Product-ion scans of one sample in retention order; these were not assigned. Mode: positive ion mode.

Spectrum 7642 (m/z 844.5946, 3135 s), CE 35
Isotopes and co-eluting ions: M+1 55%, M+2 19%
{"mz": [431.7897, 463.5537, 552.1130, 648.7363, 666.5629, 735.2920, 739.8076, 773.4659, 792.8200, 827.5819],
 "intensity": [0.34, 0.34, 0.33, 0.34, 1.00, 0.36, 0.37, 0.43, 0.41, 0.78]}

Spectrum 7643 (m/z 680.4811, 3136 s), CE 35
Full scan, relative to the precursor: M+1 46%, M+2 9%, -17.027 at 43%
{"mz": [451.3936, 462.7139, 489.5384, 613.4009, 635.2729, 645.0790, 648.9122, 661.5712, 662.4701, 663.4066],
 "intensity": [0.11, 0.12, 0.08, 0.14, 0.19, 0.08, 0.13, 0.15, 0.41, 1.00]}

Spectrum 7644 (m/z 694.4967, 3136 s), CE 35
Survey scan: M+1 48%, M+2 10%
{"mz": [663.2529],
 "intensity": [1.00]}

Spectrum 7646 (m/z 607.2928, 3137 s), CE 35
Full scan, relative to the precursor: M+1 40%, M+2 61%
{"mz": [547.3394, 548.2617, 549.3478, 575.2673],
 "intensity": [1.00, 0.37, 0.17, 0.06]}

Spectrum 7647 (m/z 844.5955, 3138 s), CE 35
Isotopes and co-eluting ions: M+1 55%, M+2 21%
{"mz": [361.2726, 531.4415, 555.3511, 573.1706, 588.3071, 647.3351, 664.8798, 665.5242, 743.2601, 790.8380],
 "intensity": [0.55, 0.10, 0.13, 0.11, 0.09, 0.09, 0.11, 1.00, 0.12, 0.08]}

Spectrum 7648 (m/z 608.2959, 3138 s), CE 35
{"mz": [547.3607, 548.3255, 549.3476, 575.3759],
 "intensity": [1.00, 0.38, 0.17, 0.06]}

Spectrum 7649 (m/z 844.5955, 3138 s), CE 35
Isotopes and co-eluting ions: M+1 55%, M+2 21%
{"mz": [361.3351, 362.1270, 589.3397, 637.6201, 647.0798, 665.3746, 666.5402, 715.4901, 810.3148, 827.2717],
 "intensity": [0.50, 0.22, 0.22, 0.36, 0.40, 1.00, 0.56, 0.27, 0.45, 0.27]}

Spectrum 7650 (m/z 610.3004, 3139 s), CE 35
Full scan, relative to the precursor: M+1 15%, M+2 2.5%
{"mz": [549.3334, 550.3210, 577.2750],
 "intensity": [1.00, 0.46, 0.05]}

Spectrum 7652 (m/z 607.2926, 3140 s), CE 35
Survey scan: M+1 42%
{"mz": [547.3033, 548.3401, 549.2780, 575.2369],
 "intensity": [1.00, 0.37, 0.17, 0.06]}

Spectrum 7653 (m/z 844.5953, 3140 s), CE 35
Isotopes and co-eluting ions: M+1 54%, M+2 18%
{"mz": [269.3298, 361.2830, 489.5110, 546.3408, 573.1523, 647.4105, 665.5552, 794.2334, 809.4488, 826.6125],
 "intensity": [0.19, 1.00, 0.09, 0.13, 0.14, 0.29, 0.94, 0.10, 0.33, 0.23]}

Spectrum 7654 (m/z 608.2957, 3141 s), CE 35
{"mz": [547.3472, 548.3361, 549.3802, 575.3146],
 "intensity": [1.00, 0.42, 0.23, 0.05]}

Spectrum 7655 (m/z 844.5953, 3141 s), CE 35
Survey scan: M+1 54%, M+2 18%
{"mz": [361.2438, 362.3048, 511.2422, 556.4560, 653.3332, 664.5692, 665.4307, 666.6769, 809.6558, 810.5820],
 "intensity": [0.60, 0.47, 0.28, 0.25, 0.34, 0.32, 1.00, 0.81, 0.40, 0.27]}

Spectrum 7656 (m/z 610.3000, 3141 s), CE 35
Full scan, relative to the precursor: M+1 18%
{"mz": [549.3268, 550.3008, 577.3033],
 "intensity": [1.00, 0.53, 0.05]}

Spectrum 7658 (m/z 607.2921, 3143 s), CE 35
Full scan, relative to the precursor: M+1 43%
{"mz": [547.2811, 548.3274, 549.3853, 575.2932],
 "intensity": [1.00, 0.35, 0.13, 0.05]}

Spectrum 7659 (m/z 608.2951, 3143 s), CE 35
{"mz": [547.3393, 548.3279, 549.3468, 575.3739],
 "intensity": [1.00, 0.39, 0.18, 0.06]}

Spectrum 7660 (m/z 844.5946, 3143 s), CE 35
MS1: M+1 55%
{"mz": [285.2856, 361.4039, 363.3516, 523.2662, 555.3465, 573.4581, 647.3938, 665.5286, 809.4352, 826.5322],
 "intensity": [0.08, 0.33, 0.11, 0.12, 0.08, 0.15, 0.17, 1.00, 0.13, 0.10]}

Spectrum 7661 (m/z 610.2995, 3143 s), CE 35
{"mz": [549.3247, 550.2896, 577.3342],
 "intensity": [1.00, 0.50, 0.05]}

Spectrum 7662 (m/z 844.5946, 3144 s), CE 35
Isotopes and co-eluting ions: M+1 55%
{"mz": [361.2826, 515.3425, 531.5821, 573.4830, 647.3825, 665.4767, 666.6192, 810.2031, 826.9160, 827.7869],
 "intensity": [1.00, 0.27, 0.27, 0.33, 0.29, 0.83, 0.60, 0.32, 0.59, 0.99]}

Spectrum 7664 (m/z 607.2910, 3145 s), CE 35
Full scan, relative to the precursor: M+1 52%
{"mz": [547.3390, 548.3420, 549.3137, 575.2640],
 "intensity": [1.00, 0.36, 0.14, 0.05]}

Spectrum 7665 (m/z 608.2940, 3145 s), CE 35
{"mz": [547.3600, 548.3188, 549.3210, 575.2733],
 "intensity": [1.00, 0.41, 0.22, 0.05]}

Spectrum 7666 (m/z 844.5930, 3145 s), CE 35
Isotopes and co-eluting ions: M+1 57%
{"mz": [285.3365, 361.3627, 487.3890, 523.1824, 573.8177, 664.9600, 665.5760, 809.4858, 826.5935, 827.3165],
 "intensity": [0.11, 0.61, 0.13, 0.15, 0.16, 0.20, 1.00, 0.30, 0.16, 0.18]}

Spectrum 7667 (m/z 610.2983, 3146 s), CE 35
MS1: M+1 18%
{"mz": [549.2953, 550.3607, 551.4174, 577.3900, 578.2220],
 "intensity": [1.00, 0.73, 0.05, 0.05, 0.04]}

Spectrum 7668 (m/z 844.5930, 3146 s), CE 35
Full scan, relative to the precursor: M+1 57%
{"mz": [360.6876, 401.4908, 633.0935, 655.7505, 665.3951, 666.4756, 759.3946, 809.2347, 826.8163, 827.7919],
 "intensity": [0.13, 0.18, 0.12, 0.12, 1.00, 0.40, 0.16, 0.33, 0.21, 0.20]}

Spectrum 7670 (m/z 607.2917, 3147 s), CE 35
{"mz": [547.3253, 548.3124, 549.3287, 575.3228],
 "intensity": [1.00, 0.35, 0.13, 0.05]}

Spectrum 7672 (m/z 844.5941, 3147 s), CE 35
{"mz": [295.3130, 361.3040, 363.3223, 499.5962, 523.2797, 647.7006, 665.5030, 757.1714, 809.2202, 826.5485],
 "intensity": [0.09, 0.83, 0.12, 0.10, 0.13, 0.20, 1.00, 0.16, 0.25, 0.40]}

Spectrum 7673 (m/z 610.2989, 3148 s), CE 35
{"mz": [549.3210, 550.3098, 577.2712],
 "intensity": [1.00, 0.59, 0.05]}

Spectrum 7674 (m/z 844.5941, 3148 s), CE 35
{"mz": [361.3918, 473.3740, 505.5919, 665.3621, 666.7729, 699.3697, 784.3549, 809.1588, 825.5885, 827.5298],
 "intensity": [1.00, 0.20, 0.36, 0.91, 0.58, 0.28, 0.29, 0.19, 0.35, 0.32]}

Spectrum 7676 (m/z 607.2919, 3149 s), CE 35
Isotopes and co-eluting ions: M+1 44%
{"mz": [547.3405, 548.3176, 549.3879, 575.3668],
 "intensity": [1.00, 0.36, 0.19, 0.05]}

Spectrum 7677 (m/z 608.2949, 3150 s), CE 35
{"mz": [547.3405, 548.3091, 549.2960, 575.2593],
 "intensity": [1.00, 0.39, 0.21, 0.05]}

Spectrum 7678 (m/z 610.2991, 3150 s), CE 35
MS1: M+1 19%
{"mz": [549.3682, 550.3258, 577.3133],
 "intensity": [1.00, 0.49, 0.05]}

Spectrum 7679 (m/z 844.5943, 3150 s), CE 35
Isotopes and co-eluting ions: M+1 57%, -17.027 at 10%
{"mz": [287.1595, 361.3107, 519.6508, 573.4019, 647.2939, 665.4098, 809.3214, 825.6162, 826.6003, 827.5897],
 "intensity": [0.12, 0.38, 0.06, 0.17, 0.07, 1.00, 0.12, 0.11, 0.17, 0.10]}

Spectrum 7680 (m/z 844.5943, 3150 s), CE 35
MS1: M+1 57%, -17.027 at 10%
{"mz": [327.3482, 361.3434, 362.1205, 492.4366, 591.5928, 665.4944, 666.3342, 667.0059, 689.9064, 827.8813],
 "intensity": [0.34, 1.00, 0.50, 0.53, 0.31, 0.76, 0.81, 0.45, 0.52, 0.87]}

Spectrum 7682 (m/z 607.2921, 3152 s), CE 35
{"mz": [547.2783, 548.3159, 549.3362, 575.3418],
 "intensity": [1.00, 0.39, 0.24, 0.05]}

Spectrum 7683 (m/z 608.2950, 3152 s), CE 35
{"mz": [547.2902, 548.3508, 549.3421, 575.2997],
 "intensity": [1.00, 0.38, 0.17, 0.06]}

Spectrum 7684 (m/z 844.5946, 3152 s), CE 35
{"mz": [287.3574, 361.1575, 573.4235, 587.3063, 647.6347, 665.4465, 808.1771, 809.2996, 825.8608, 827.2148],
 "intensity": [0.15, 0.28, 0.09, 0.11, 0.09, 1.00, 0.07, 0.34, 0.13, 0.17]}

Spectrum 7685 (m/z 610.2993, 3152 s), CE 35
{"mz": [549.3347, 550.3012, 577.3748],
 "intensity": [1.00, 0.58, 0.06]}

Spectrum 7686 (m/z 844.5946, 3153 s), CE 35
{"mz": [361.3745, 362.3650, 429.0172, 543.7703, 607.5706, 614.7606, 621.6456, 665.5632, 666.5743, 827.6027],
 "intensity": [1.00, 0.29, 0.17, 0.37, 0.20, 0.18, 0.31, 0.41, 0.44, 0.44]}

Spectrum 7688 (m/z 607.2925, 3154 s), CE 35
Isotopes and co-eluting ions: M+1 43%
{"mz": [547.3613, 548.3162, 549.2576, 575.3419],
 "intensity": [1.00, 0.36, 0.16, 0.05]}

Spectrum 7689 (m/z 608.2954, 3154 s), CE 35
{"mz": [547.3769, 548.3241, 549.4000, 575.2740],
 "intensity": [1.00, 0.39, 0.25, 0.06]}

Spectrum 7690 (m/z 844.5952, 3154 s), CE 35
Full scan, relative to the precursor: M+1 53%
{"mz": [269.2632, 271.2435, 285.2565, 361.3207, 363.3005, 467.3074, 479.5829, 647.5634, 665.5149, 826.9208],
 "intensity": [0.15, 0.10, 0.17, 0.77, 0.10, 0.10, 0.10, 0.17, 1.00, 0.27]}

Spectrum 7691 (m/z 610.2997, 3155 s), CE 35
{"mz": [549.3686, 550.3023, 577.2870],
 "intensity": [1.00, 0.49, 0.05]}

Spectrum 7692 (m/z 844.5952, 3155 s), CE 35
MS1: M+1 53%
{"mz": [361.1408, 544.4268, 548.8780, 559.2852, 574.2672, 665.3773, 666.3940, 686.9575, 810.2415, 825.4384],
 "intensity": [1.00, 0.28, 0.32, 0.31, 0.40, 0.51, 0.38, 0.45, 0.25, 0.37]}

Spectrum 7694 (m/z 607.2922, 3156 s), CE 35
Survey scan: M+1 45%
{"mz": [547.3553, 548.3017, 549.3155, 575.3007],
 "intensity": [1.00, 0.36, 0.08, 0.05]}

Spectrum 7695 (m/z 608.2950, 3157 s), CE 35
{"mz": [547.3661, 548.3336, 549.3160, 575.2964],
 "intensity": [1.00, 0.38, 0.28, 0.05]}

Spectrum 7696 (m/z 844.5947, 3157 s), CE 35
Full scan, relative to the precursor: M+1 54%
{"mz": [361.3526, 363.3597, 427.8491, 573.5372, 647.4386, 665.5284, 715.4593, 791.3368, 809.1396, 813.3235],
 "intensity": [0.67, 0.10, 0.08, 0.08, 0.11, 1.00, 0.08, 0.10, 0.17, 0.08]}

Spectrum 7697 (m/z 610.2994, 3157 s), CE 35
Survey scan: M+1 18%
{"mz": [549.3672, 550.3646, 577.3395],
 "intensity": [1.00, 0.45, 0.05]}

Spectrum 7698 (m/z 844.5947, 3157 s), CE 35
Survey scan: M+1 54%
{"mz": [361.2240, 538.1432, 648.8397, 665.5712, 666.4180, 730.1375, 809.4635, 810.1709, 827.6660, 828.7048],
 "intensity": [0.59, 0.29, 0.34, 1.00, 0.68, 0.29, 0.54, 0.36, 0.98, 0.39]}

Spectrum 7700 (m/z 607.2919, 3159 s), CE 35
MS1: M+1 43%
{"mz": [547.3455, 548.3237, 549.2950, 575.2304],
 "intensity": [1.00, 0.36, 0.17, 0.05]}

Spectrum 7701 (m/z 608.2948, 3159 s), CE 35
{"mz": [547.3570, 548.3257, 549.3574, 575.3314],
 "intensity": [1.00, 0.35, 0.21, 0.06]}

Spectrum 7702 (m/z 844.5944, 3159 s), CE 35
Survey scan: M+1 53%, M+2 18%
{"mz": [361.2681, 511.4973, 555.6068, 665.4034, 677.9335, 707.1799, 773.1712, 783.1180, 809.3591, 825.0757],
 "intensity": [0.47, 0.08, 0.13, 1.00, 0.08, 0.07, 0.07, 0.05, 0.11, 0.14]}

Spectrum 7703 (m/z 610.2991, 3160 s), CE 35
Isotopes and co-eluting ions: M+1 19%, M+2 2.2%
{"mz": [549.2798, 550.3509, 577.3226],
 "intensity": [1.00, 0.60, 0.06]}

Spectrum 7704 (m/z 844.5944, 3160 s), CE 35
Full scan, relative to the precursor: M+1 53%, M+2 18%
{"mz": [359.1149, 361.3333, 508.1688, 586.1315, 629.6944, 665.5016, 666.3839, 808.7382, 809.3551, 826.9493],
 "intensity": [0.18, 1.00, 0.17, 0.30, 0.19, 0.55, 0.52, 0.23, 0.32, 0.34]}

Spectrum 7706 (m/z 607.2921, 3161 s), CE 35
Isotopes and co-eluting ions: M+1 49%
{"mz": [547.2717, 548.3179, 549.3292, 575.3680],
 "intensity": [1.00, 0.38, 0.13, 0.05]}

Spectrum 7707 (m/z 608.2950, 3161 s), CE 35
{"mz": [547.3378, 548.2900, 549.3361, 575.2584],
 "intensity": [1.00, 0.47, 0.37, 0.06]}

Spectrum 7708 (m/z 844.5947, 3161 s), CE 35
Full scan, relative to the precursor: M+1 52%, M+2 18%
{"mz": [269.1799, 361.2611, 485.3652, 527.4169, 573.4373, 647.3383, 665.4882, 809.2398, 825.7632, 826.7495],
 "intensity": [0.12, 0.79, 0.11, 0.14, 0.11, 0.27, 1.00, 0.16, 0.19, 0.13]}

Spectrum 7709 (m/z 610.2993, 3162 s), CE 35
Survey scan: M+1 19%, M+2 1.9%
{"mz": [549.3290, 550.3276, 577.3032],
 "intensity": [1.00, 0.53, 0.05]}

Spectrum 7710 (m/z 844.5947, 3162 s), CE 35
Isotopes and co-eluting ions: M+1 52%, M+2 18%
{"mz": [358.0909, 361.1572, 362.3969, 368.9720, 645.9688, 648.5878, 666.7304, 728.5181, 810.2740, 827.8192],
 "intensity": [0.27, 1.00, 0.41, 0.24, 0.23, 0.30, 0.60, 0.25, 0.41, 0.25]}

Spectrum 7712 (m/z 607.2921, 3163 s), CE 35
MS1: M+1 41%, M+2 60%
{"mz": [547.2669, 548.3224, 549.3316, 575.3198],
 "intensity": [1.00, 0.38, 0.11, 0.06]}

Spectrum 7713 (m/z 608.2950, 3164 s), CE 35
{"mz": [547.3403, 548.3582, 549.3268, 575.3178],
 "intensity": [1.00, 0.36, 0.12, 0.05]}

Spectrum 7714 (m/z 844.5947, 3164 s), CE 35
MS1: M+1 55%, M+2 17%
{"mz": [269.2273, 361.2027, 363.2561, 487.7635, 497.4644, 527.4742, 553.3666, 606.3900, 665.2178, 825.4879],
 "intensity": [0.15, 0.38, 0.19, 0.14, 0.15, 0.14, 0.13, 0.28, 1.00, 0.22]}

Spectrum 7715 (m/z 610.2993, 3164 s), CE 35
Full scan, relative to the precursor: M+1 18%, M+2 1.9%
{"mz": [549.3260, 550.3251, 577.2984],
 "intensity": [1.00, 0.54, 0.05]}

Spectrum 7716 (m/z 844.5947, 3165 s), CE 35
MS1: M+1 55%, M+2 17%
{"mz": [361.2825, 405.2451, 543.6072, 544.8176, 556.5445, 628.3450, 665.7332, 666.5914, 809.6342, 826.9110],
 "intensity": [0.23, 0.22, 0.34, 0.23, 0.20, 0.22, 0.22, 1.00, 0.37, 0.64]}

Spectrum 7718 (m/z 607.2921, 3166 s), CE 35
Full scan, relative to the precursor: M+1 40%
{"mz": [547.3374, 548.3098, 549.4103, 575.2800],
 "intensity": [1.00, 0.34, 0.19, 0.05]}

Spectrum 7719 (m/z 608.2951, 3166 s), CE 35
{"mz": [547.2746, 548.3248, 549.3428, 575.3162],
 "intensity": [1.00, 0.42, 0.22, 0.06]}

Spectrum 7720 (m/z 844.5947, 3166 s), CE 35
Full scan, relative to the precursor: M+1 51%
{"mz": [361.3725, 363.3152, 391.2759, 489.9534, 606.9332, 625.5147, 665.5883, 807.5208, 809.2035, 826.5132],
 "intensity": [0.38, 0.21, 0.11, 0.13, 0.29, 0.12, 1.00, 0.17, 0.42, 0.39]}

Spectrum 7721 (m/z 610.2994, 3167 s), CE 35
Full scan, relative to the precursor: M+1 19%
{"mz": [549.3467, 550.2840, 577.2667],
 "intensity": [1.00, 0.46, 0.05]}

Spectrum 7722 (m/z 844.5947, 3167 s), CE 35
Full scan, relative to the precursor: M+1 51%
{"mz": [361.2663, 521.3887, 531.5878, 553.7344, 576.8748, 607.6436, 665.3857, 695.5873, 809.1850, 826.5707],
 "intensity": [0.70, 0.24, 0.40, 0.39, 0.26, 0.31, 1.00, 0.30, 0.34, 0.61]}

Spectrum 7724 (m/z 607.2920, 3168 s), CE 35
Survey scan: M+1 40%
{"mz": [547.3354, 548.3044, 549.3541, 575.3115],
 "intensity": [1.00, 0.35, 0.11, 0.05]}

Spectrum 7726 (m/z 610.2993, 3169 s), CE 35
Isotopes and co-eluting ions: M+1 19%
{"mz": [549.3547, 550.2816, 577.2921],
 "intensity": [1.00, 0.49, 0.05]}

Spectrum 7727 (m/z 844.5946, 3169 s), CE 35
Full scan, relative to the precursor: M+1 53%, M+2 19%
{"mz": [287.2562, 337.2460, 361.2716, 665.5387, 770.7886, 783.6372, 794.8320, 809.6608, 812.5007, 826.7421],
 "intensity": [0.19, 0.12, 0.26, 1.00, 0.12, 0.11, 0.13, 0.24, 0.15, 0.12]}

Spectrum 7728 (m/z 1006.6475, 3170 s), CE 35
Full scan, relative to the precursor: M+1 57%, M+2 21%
{"mz": [373.2012, 487.1760, 580.4340, 665.2274, 695.1678, 791.4396, 825.5771, 922.4872, 939.9628, 975.2701],
 "intensity": [0.48, 0.47, 0.40, 1.00, 0.59, 0.36, 0.57, 0.53, 0.48, 0.49]}

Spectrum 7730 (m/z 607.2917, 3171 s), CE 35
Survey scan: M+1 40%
{"mz": [547.3173, 548.3399, 549.3187, 575.3197],
 "intensity": [1.00, 0.35, 0.21, 0.05]}

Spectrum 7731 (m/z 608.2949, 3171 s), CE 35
{"mz": [547.3830, 548.3404, 549.3276, 575.3151],
 "intensity": [1.00, 0.33, 0.16, 0.05]}

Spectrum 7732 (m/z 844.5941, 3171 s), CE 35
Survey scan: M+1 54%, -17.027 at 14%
{"mz": [269.2494, 361.2627, 541.6476, 555.4081, 646.6865, 665.5117, 671.6032, 791.2099, 809.3689, 826.7779],
 "intensity": [0.54, 0.86, 0.40, 0.45, 0.25, 1.00, 0.54, 0.31, 0.37, 0.31]}

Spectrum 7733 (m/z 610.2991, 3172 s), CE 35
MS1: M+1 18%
{"mz": [549.2588, 550.3275, 577.3353, 578.3354],
 "intensity": [1.00, 0.65, 0.06, 0.04]}

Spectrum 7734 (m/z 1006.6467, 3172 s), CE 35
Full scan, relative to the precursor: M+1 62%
{"mz": [291.1105, 665.5388, 695.4413, 697.4526, 724.3031, 770.5983, 805.2054, 888.6045, 938.3530, 957.3193],
 "intensity": [0.41, 0.47, 0.46, 0.42, 1.00, 0.49, 0.44, 0.46, 0.73, 0.43]}

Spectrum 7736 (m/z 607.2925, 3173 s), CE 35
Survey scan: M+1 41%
{"mz": [547.3336, 548.3480, 549.4153, 575.2130],
 "intensity": [1.00, 0.34, 0.14, 0.06]}

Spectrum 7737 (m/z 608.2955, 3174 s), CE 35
{"mz": [547.3495, 548.3222, 549.3144, 575.3029],
 "intensity": [1.00, 0.40, 0.22, 0.06]}

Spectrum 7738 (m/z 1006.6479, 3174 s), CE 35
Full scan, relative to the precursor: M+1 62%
{"mz": [433.3380, 573.3485, 603.6478, 665.2883, 712.6425, 770.3816, 838.5359, 852.0706, 879.2068, 987.6699],
 "intensity": [0.65, 0.62, 1.00, 0.75, 0.81, 0.76, 0.63, 0.96, 0.98, 1.00]}

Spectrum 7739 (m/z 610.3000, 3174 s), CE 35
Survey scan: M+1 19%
{"mz": [549.3073, 550.2726, 577.3130],
 "intensity": [1.00, 0.56, 0.06]}

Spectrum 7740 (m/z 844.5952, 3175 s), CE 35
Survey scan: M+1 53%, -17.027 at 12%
{"mz": [359.2112, 361.2100, 391.2613, 545.5405, 665.3311, 697.5242, 748.8133, 791.8283, 795.8046, 799.3787],
 "intensity": [0.26, 1.00, 0.27, 0.59, 1.00, 0.34, 0.29, 0.33, 0.44, 0.29]}

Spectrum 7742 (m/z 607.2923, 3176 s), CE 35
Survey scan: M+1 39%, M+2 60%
{"mz": [547.3031, 548.3997, 549.3503, 575.2871],
 "intensity": [1.00, 0.40, 0.23, 0.05]}

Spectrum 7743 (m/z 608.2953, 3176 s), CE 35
{"mz": [547.3283, 548.3384, 549.3334, 575.3320],
 "intensity": [1.00, 0.38, 0.22, 0.05]}

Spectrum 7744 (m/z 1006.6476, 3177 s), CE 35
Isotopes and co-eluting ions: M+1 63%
{"mz": [361.3526, 483.7463, 665.1537, 689.1592, 713.6238, 807.1624, 858.5122, 868.8860, 945.3621, 987.6362],
 "intensity": [0.30, 1.00, 0.31, 0.49, 0.56, 0.49, 0.45, 0.34, 0.35, 0.28]}

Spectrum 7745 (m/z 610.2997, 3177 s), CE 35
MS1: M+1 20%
{"mz": [549.3193, 550.2980, 551.2928, 577.2930, 578.3771],
 "intensity": [1.00, 0.85, 0.08, 0.06, 0.06]}

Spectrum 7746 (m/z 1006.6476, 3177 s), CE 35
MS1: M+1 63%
{"mz": [542.2430, 633.6227, 677.6273, 678.5923, 683.4720, 697.5214, 904.3257, 907.3768, 942.9308, 972.0585],
 "intensity": [0.42, 0.32, 0.40, 0.36, 0.39, 0.54, 1.00, 0.47, 0.37, 0.42]}

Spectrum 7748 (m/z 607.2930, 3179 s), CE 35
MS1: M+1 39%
{"mz": [547.3632, 548.3216, 549.3303, 575.2455],
 "intensity": [1.00, 0.33, 0.10, 0.06]}

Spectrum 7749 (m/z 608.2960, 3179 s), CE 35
{"mz": [547.3149, 548.3079, 549.3527, 575.3173],
 "intensity": [1.00, 0.40, 0.21, 0.06]}

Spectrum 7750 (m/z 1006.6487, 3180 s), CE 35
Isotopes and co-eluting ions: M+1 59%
{"mz": [325.2355, 615.3218, 664.2108, 665.3813, 692.7078, 707.5642, 785.6489, 864.8204, 880.5681, 898.5250],
 "intensity": [0.59, 0.44, 0.50, 0.53, 1.00, 0.43, 0.65, 0.63, 0.88, 0.96]}

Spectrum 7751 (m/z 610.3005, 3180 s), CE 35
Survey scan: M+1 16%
{"mz": [549.3110, 550.3036, 551.3370, 577.3724, 578.3521],
 "intensity": [1.00, 0.71, 0.07, 0.06, 0.04]}

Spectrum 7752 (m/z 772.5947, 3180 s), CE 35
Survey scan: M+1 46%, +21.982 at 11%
{"mz": [516.4426, 575.3936, 586.6392, 592.9759, 698.5742, 710.6256, 737.2899, 753.3585, 754.5260, 755.5477],
 "intensity": [0.51, 0.30, 0.41, 0.52, 0.32, 0.32, 0.27, 0.65, 0.79, 1.00]}

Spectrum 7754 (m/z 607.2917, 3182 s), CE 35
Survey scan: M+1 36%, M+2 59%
{"mz": [547.3022, 548.3773, 549.3157, 575.2590],
 "intensity": [1.00, 0.38, 0.11, 0.05]}

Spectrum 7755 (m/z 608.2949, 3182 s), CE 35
{"mz": [547.3572, 548.3235, 549.2959, 575.3129],
 "intensity": [1.00, 0.41, 0.24, 0.06]}

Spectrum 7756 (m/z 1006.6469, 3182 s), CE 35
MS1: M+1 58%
{"mz": [665.3406, 666.5461, 683.4803, 760.5529, 900.6061, 917.3287, 919.9791, 932.7704, 946.5963, 956.1982],
 "intensity": [1.00, 0.31, 0.39, 0.27, 0.25, 0.33, 0.53, 0.35, 0.26, 0.29]}

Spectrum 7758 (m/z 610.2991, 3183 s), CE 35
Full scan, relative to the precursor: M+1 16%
{"mz": [549.3102, 550.3273, 551.4462, 577.3505, 578.2964],
 "intensity": [1.00, 0.85, 0.08, 0.07, 0.05]}

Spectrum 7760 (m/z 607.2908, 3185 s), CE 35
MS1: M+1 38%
{"mz": [547.3694, 548.3602, 549.3106, 575.2937],
 "intensity": [1.00, 0.30, 0.09, 0.05]}

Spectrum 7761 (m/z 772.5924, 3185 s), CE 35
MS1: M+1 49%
{"mz": [313.2532, 337.3369, 416.0709, 575.4736, 592.4766, 593.4170, 713.5547, 723.1280, 754.4286, 755.0431],
 "intensity": [1.00, 0.31, 0.18, 0.32, 0.28, 0.22, 0.25, 0.18, 0.26, 0.29]}

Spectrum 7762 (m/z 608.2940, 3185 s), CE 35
{"mz": [547.3752, 548.3574, 549.3079, 575.2794],
 "intensity": [1.00, 0.32, 0.17, 0.05]}

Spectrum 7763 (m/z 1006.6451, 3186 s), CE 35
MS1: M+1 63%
{"mz": [628.1708, 647.8378, 665.5986, 669.7430, 681.3318, 724.6682, 749.5619, 969.8552, 987.9536, 988.6068],
 "intensity": [0.78, 1.00, 0.54, 0.51, 0.45, 0.55, 0.74, 0.56, 0.46, 0.83]}

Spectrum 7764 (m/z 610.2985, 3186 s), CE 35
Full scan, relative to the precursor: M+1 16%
{"mz": [549.2861, 550.3683, 551.2822, 577.2911],
 "intensity": [1.00, 0.53, 0.04, 0.06]}

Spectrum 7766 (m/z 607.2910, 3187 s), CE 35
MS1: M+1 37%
{"mz": [547.3185, 548.3152, 549.3485, 575.2460],
 "intensity": [1.00, 0.34, 0.13, 0.05]}

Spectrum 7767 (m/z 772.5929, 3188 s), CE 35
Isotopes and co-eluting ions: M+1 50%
{"mz": [313.3151, 337.1342, 499.3351, 575.5601, 583.2964, 592.6135, 593.4706, 713.4719, 723.2131, 754.5998],
 "intensity": [1.00, 0.38, 0.20, 0.23, 0.34, 0.24, 0.49, 0.26, 0.37, 0.39]}

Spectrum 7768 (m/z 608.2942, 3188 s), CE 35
{"mz": [547.3316, 548.3223, 549.3267, 575.3226],
 "intensity": [1.00, 0.39, 0.24, 0.05]}

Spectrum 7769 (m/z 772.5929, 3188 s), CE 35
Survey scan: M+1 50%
{"mz": [313.3580, 338.3390, 367.1349, 455.2665, 471.1503, 545.6319, 633.8571, 752.1714, 755.2103, 757.3682],
 "intensity": [0.74, 1.00, 0.75, 0.59, 0.49, 0.41, 0.54, 0.49, 0.46, 0.49]}

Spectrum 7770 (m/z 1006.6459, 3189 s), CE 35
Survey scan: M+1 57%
{"mz": [663.5546, 695.7736, 697.7984, 713.4880, 799.4475, 920.9786, 925.1902, 938.9479, 985.5125, 987.5850],
 "intensity": [0.83, 0.65, 0.88, 0.65, 0.59, 0.72, 1.00, 1.00, 0.63, 0.95]}

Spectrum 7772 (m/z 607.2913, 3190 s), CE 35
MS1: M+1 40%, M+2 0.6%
{"mz": [547.2983, 548.3423, 549.3032, 575.3397],
 "intensity": [1.00, 0.38, 0.10, 0.05]}

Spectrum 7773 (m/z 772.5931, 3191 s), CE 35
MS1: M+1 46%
{"mz": [313.3152, 337.3216, 427.1477, 487.5616, 575.6582, 591.8990, 593.2187, 737.3087, 754.1548, 755.1895],
 "intensity": [1.00, 0.50, 0.13, 0.25, 0.16, 0.13, 0.28, 0.15, 0.16, 0.26]}

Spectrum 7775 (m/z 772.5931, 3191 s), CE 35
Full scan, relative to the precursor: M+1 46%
{"mz": [497.1608, 576.3874, 672.2318, 689.2285, 713.8976, 724.6620, 735.4295, 742.3933, 753.6537, 755.2493],
 "intensity": [0.43, 0.41, 0.38, 0.32, 0.20, 0.39, 0.67, 0.32, 0.32, 1.00]}

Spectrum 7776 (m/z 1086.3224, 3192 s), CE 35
{"mz": [324.8408, 341.0493, 355.0702, 356.1931, 358.8203, 371.0305, 429.7993, 518.8384, 959.1108, 1037.1289],
 "intensity": [0.44, 0.46, 1.00, 0.50, 0.27, 0.37, 0.36, 0.49, 0.28, 0.53]}

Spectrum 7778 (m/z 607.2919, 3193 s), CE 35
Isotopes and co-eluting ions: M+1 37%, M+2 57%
{"mz": [547.2904, 548.3429, 549.3185, 575.3171],
 "intensity": [1.00, 0.36, 0.16, 0.05]}

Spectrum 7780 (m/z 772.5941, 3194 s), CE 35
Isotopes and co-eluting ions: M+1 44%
{"mz": [493.3890, 517.2401, 575.6519, 576.7160, 706.2639, 713.0932, 729.7551, 738.3494, 753.8248, 755.5610],
 "intensity": [0.28, 0.11, 0.13, 0.22, 0.12, 0.32, 0.15, 0.19, 0.10, 1.00]}

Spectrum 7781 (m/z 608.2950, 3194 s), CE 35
{"mz": [547.3226, 548.3097, 549.3178, 575.2225],
 "intensity": [1.00, 0.48, 0.34, 0.05]}

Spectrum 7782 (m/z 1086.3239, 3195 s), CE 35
{"mz": [341.0194, 355.3017, 428.9119, 437.5340, 444.8975, 465.7499, 503.0213, 503.9577, 585.7501, 1037.5526],
 "intensity": [0.35, 0.82, 0.49, 0.13, 0.41, 0.13, 0.26, 0.15, 0.18, 1.00]}

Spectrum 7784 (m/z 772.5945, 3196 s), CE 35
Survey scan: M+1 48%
{"mz": [313.2532, 337.2249, 575.3745, 591.6863, 592.6260, 593.3128, 737.4500, 753.3607, 754.3978],
 "intensity": [1.00, 0.54, 0.48, 0.12, 0.23, 0.32, 0.10, 0.08, 0.05]}

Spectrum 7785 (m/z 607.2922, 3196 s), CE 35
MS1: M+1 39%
{"mz": [547.2878, 548.3400, 575.2977],
 "intensity": [1.00, 0.22, 0.05]}

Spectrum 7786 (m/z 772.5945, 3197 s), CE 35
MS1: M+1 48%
{"mz": [420.0260, 507.5048, 516.5547, 545.4991, 578.3510, 668.2526, 715.6608, 720.3328, 737.3672, 755.4128],
 "intensity": [0.31, 0.27, 0.28, 0.34, 0.35, 0.42, 0.30, 0.29, 0.25, 1.00]}

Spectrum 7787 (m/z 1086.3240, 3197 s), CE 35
{"mz": [324.9293, 354.9987, 416.1136, 429.0332, 503.0499, 519.2957, 596.4861, 1012.9042, 1037.1846, 1037.9247],
 "intensity": [0.43, 0.61, 0.43, 0.23, 0.31, 0.31, 0.23, 0.40, 1.00, 0.29]}

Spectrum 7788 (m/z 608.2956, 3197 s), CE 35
{"mz": [547.3204, 548.3434, 549.3147, 575.2775],
 "intensity": [1.00, 0.42, 0.26, 0.06]}

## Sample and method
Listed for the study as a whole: Physcomitrium patens, blank sample
Acquired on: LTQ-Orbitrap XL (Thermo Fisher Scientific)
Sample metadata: organism: Physcomitrium patens; treatment: 18O treatment; tissue: gametophore; strain: Gransden
Data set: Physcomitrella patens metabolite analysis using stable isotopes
